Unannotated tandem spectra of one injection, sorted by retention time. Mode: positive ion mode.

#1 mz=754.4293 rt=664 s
idx	m/z (Th)	Rel. Int.
1	177.1423	3
2	219.2199	3
3	243.1997	16
4	261.1918	26
5	278.1926	100
6	278.9774	5
7	421.1138	8
8	476.5057	4
9	477.1833	76
10	478.2996	2
11	719.4247	3
12	736.4338	5
13	737.4060	5
14	745.7712	5

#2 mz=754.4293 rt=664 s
idx	m/z (Th)	Rel. Int.
1	177.1640	3
2	243.2180	10
3	261.1389	30
4	278.2117	100
5	421.1695	4
6	477.2013	84
7	603.5469	2
8	672.5686	2
9	696.5627	2
10	719.3740	6
11	735.6761	3
12	736.4244	3
13	737.4001	6

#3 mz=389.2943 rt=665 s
idx	m/z (Th)	Rel. Int.
1	98.9762	30
2	126.9353	26
3	137.9959	22
4	233.1560	61
5	234.2669	22
6	259.9577	22
7	269.1308	37
8	286.9279	21
9	320.3805	26
10	329.2212	30
11	333.1393	100
12	343.2357	39
13	371.2326	32
14	371.3038	25
15	379.7897	26

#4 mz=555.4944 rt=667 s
idx	m/z (Th)	Rel. Int.
1	95.0867	1
2	109.1022	1
3	140.1092	1
4	261.2249	1
5	278.2498	1
6	395.3347	2
7	397.3466	1
8	409.3488	1
9	412.3615	1
10	423.3649	1
11	426.3771	1
12	437.3492	1
13	451.3604	1
14	503.4307	6
15	520.4566	5
16	521.4407	24
17	538.4681	25
18	555.4950	100

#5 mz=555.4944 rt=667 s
idx	m/z (Th)	Rel. Int.
1	278.2462	5
2	503.4856	6
3	520.4955	19
4	521.4874	28
5	538.4963	100
6	539.1453	6

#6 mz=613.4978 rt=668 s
idx	m/z (Th)	Rel. Int.
1	318.3188	100
2	355.0754	3
3	356.1099	3
4	357.1470	7
5	358.1389	9
6	554.4130	2
7	555.6111	4
8	557.2552	17
9	577.5958	5
10	595.4365	17
11	596.2979	9
12	597.1285	5
13	605.2609	4

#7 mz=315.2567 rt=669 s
idx	m/z (Th)	Rel. Int.
1	147.0818	45
2	215.0623	15
3	249.2577	18
4	250.0799	18
5	269.1923	100
6	298.2199	41

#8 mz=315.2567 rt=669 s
idx	m/z (Th)	Rel. Int.
1	185.2007	3
2	187.1637	4
3	241.1500	8
4	255.0944	2
5	259.1515	4
6	269.1518	21
7	270.2077	64
8	271.2580	2
9	283.2754	3
10	297.1818	100
11	298.2527	9
12	299.0416	3
13	315.2573	5

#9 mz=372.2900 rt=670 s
idx	m/z (Th)	Rel. Int.
1	95.0865	8
2	116.9692	17
3	163.1499	29
4	164.1530	33
5	173.1343	9
6	174.1376	15
7	181.1603	23
8	182.1637	27
9	195.0378	18
10	196.0414	19
11	210.1597	8
12	227.1665	28
13	228.1698	46
14	245.1772	61
15	246.1805	100
16	264.2073	7
17	282.2179	23
18	300.2278	23

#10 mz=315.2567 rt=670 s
idx	m/z (Th)	Rel. Int.
1	187.2206	4
2	203.2131	2
3	231.1629	3
4	243.1704	3
5	259.1722	9
6	269.1881	38
7	270.2173	84
8	271.1643	5
9	279.2537	2
10	283.2299	4
11	285.2728	3
12	287.1828	2
13	297.1725	100
14	298.2471	11
15	306.6956	2

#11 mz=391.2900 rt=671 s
idx	m/z (Th)	Rel. Int.
1	113.0595	38
2	148.9785	77
3	166.9441	22
4	259.2578	14
5	261.1677	20
6	279.0994	100
7	303.1931	4
8	319.1550	3
9	331.2264	46
10	332.2142	6
11	335.1452	3
12	345.2927	4
13	355.2746	11
14	359.2321	10
15	363.3156	5
16	373.2544	88
17	374.1668	11
18	375.2684	27

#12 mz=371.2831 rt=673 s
idx	m/z (Th)	Rel. Int.
1	95.0866	2
2	116.9692	3
3	163.1499	14
4	173.1342	7
5	181.1604	16
6	191.1449	3
7	195.0381	14
8	199.1710	3
9	209.1559	5
10	227.1664	48
11	245.1773	100
12	263.2031	4
13	281.2141	36
14	299.2248	49
15	353.2725	6
16	371.2859	9

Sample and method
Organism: Mus musculus
Mass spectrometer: LTQ Orbitrap Velos
Preparation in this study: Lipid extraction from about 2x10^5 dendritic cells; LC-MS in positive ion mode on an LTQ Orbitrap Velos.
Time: 0 h
Material: dendritic cells
Treatment: untreated
Method: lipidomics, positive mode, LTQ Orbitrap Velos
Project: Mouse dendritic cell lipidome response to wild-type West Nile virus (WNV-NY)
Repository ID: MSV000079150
